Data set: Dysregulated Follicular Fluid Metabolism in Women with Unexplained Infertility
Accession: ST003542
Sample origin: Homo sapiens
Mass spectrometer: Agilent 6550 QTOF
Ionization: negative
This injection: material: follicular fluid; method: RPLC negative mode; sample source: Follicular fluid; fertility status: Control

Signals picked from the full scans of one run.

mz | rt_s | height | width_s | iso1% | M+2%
291.0005 | 213 | 4.0e2 | 12 | - | -
136.8623 | 214 | 7.7e2 | 38 | - | -
256.7614 | 214 | 4.4e2 | 19 | - | -
278.9870 | 214 | 3.1e2 | 10 | - | -
184.9449 | 217 | 9.8e2 | 165 | - | -
234.9260 | 217 | 9.7e2 | 78 | - | -
150.8567 | 217 | 9.4e2 | 135 | - | -
314.8762 | 217 | 7.7e2 | 37 | - | -
130.9208 | 217 | 5.2e2 | 30 | - | -
280.9334 | 217 | 5.1e2 | 24 | - | -
214.9194 | 217 | 3.1e2 | 21 | - | -
286.9852 | 219 | 6.9e2 | 33 | - | -
178.9733 | 219 | 6.8e2 | 24 | - | -
145.0586 | 219 | 5.8e2 | 39 | - | -
102.9523 | 219 | 2.7e2 | 10 | - | -
191.1039 | 219 | 2.4e2 | 12 | - | -
222.8398 | 221 | 9.3e2 | 10 | - | -
204.9817 | 221 | 8.3e2 | 20 | - | -
218.9846 | 221 | 5.4e2 | 14 | - | -
334.9887 | 221 | 5.0e2 | 15 | - | -
176.9127 | 221 | 4.6e2 | 22 | - | -
203.8268 | 221 | 4.1e2 | 23 | - | -
316.8732 | 221 | 3.9e2 | 22 | - | -
297.8164 | 221 | 3.5e2 | 10 | - | -
144.0626 | 224 | 1.1e3 | 12 | - | -
168.9441 | 224 | 8.8e2 | 131 | - | -
312.9108 | 224 | 8.1e2 | 58 | - | -
229.0447 | 224 | 7.7e2 | 16 | - | -
218.9259 | 224 | 7.2e2 | 105 | - | -
178.8360 | 224 | 6.2e2 | 30 | - | -
190.9873 | 224 | 4.8e2 | 21 | - | -
268.9071 | 224 | 4.7e2 | 23 | - | -
142.9119 | 224 | 4.5e2 | 17 | - | -
324.9797 | 224 | 4.3e2 | 17 | - | -
256.9974 | 224 | 3.5e2 | 18 | - | -
213.0148 | 225 | 7.9e2 | 12 | - | -
260.7799 | 225 | 7.6e2 | 49 | - | -
314.9069 | 225 | 5.9e2 | 19 | - | -
212.8357 | 225 | 4.2e2 | 10 | - | -
312.9833 | 225 | 3.9e2 | 17 | - | -
346.8851 | 226 | 6.6e2 | 55 | - | -
214.9891 | 226 | 5.7e2 | 27 | - | -
186.9956 | 226 | 4.8e2 | 14 | - | -
272.9008 | 226 | 4.2e2 | 18 | - | -
123.0040 | 226 | 3.4e2 | 14 | - | -
140.9139 | 227 | 9.8e2 | 157 | - | -
232.9158 | 227 | 7.1e2 | 12 | - | -
356.9884 | 227 | 7.0e2 | 42 | - | -
260.8094 | 227 | 6.1e2 | 31 | - | -
210.8930 | 227 | 4.8e2 | 32 | - | -
126.9990 | 227 | 4.3e2 | 23 | - | -
331.9105 | 227 | 3.8e2 | 14 | - | -
181.8922 | 227 | 3.6e2 | 17 | - | -
220.9219 | 229 | 9.4e2 | 141 | - | -
270.9741 | 229 | 6.9e2 | 13 | - | -
129.8885 | 229 | 5.3e2 | 90 | - | -
315.8267 | 229 | 5.1e2 | 27 | - | -
332.9839 | 229 | 4.3e2 | 13 | - | -
113.9859 | 229 | 3.8e2 | 13 | - | -
192.8824 | 229 | 3.5e2 | 21 | - | -
278.9328 | 229 | 3.5e2 | 17 | - | -
117.9242 | 230 | 7.9e2 | 19 | - | -
194.9005 | 230 | 7.8e2 | 73 | - | -
423.0516 | 230 | 4.6e2 | 50 | - | -
314.9787 | 230 | 4.4e2 | 18 | - | -
132.9877 | 230 | 3.7e2 | 23 | - | -
158.8880 | 232 | 1.0e3 | 208 | - | -
242.9807 | 232 | 8.7e2 | 79 | - | -
280.9791 | 232 | 7.0e2 | 13 | - | -
222.9938 | 232 | 6.3e2 | 26 | - | -
322.9955 | 232 | 6.2e2 | 20 | - | -
160.9116 | 232 | 5.8e2 | 15 | - | -
230.9984 | 232 | 5.7e2 | 21 | - | -
112.9020 | 232 | 4.1e2 | 30 | - | -
140.9525 | 232 | 2.6e2 | 11 | - | -
226.9882 | 235 | 5.7e2 | 25 | - | -
346.8808 | 235 | 5.3e2 | 11 | - | -
175.8331 | 235 | 5.3e2 | 16 | - | -
339.0006 | 235 | 4.8e2 | 10 | - | -
280.9326 | 235 | 4.8e2 | 28 | - | -
196.8724 | 235 | 4.3e2 | 20 | - | -
317.8238 | 235 | 3.6e2 | 15 | - | -
161.8390 | 236 | 1.9e3 | 182 | - | -
204.9845 | 236 | 1.1e3 | 22 | - | -
264.7755 | 236 | 7.0e2 | 44 | - | -
165.8341 | 236 | 6.6e2 | 156 | - | -
261.8063 | 236 | 6.0e2 | 10 | - | -
320.7354 | 236 | 4.0e2 | 34 | - | -
148.9432 | 236 | 3.8e2 | 14 | - | -
144.0593 | 237 | 1.1e3 | 12 | - | -
261.0013 | 237 | 1.0e3 | 13 | - | -
159.8410 | 237 | 9.3e2 | 40 | - | -
298.9856 | 237 | 7.3e2 | 19 | - | -
196.9798 | 237 | 5.7e2 | 34 | - | -
116.0309 | 237 | 4.7e2 | 12 | - | -
210.9272 | 237 | 4.5e2 | 13 | - | -
208.9792 | 237 | 4.0e2 | 5 | - | -
228.9532 | 237 | 4.0e2 | 9 | - | -
424.9900 | 237 | 3.1e2 | 15 | - | -
346.9881 | 238 | 7.3e2 | 7 | - | -
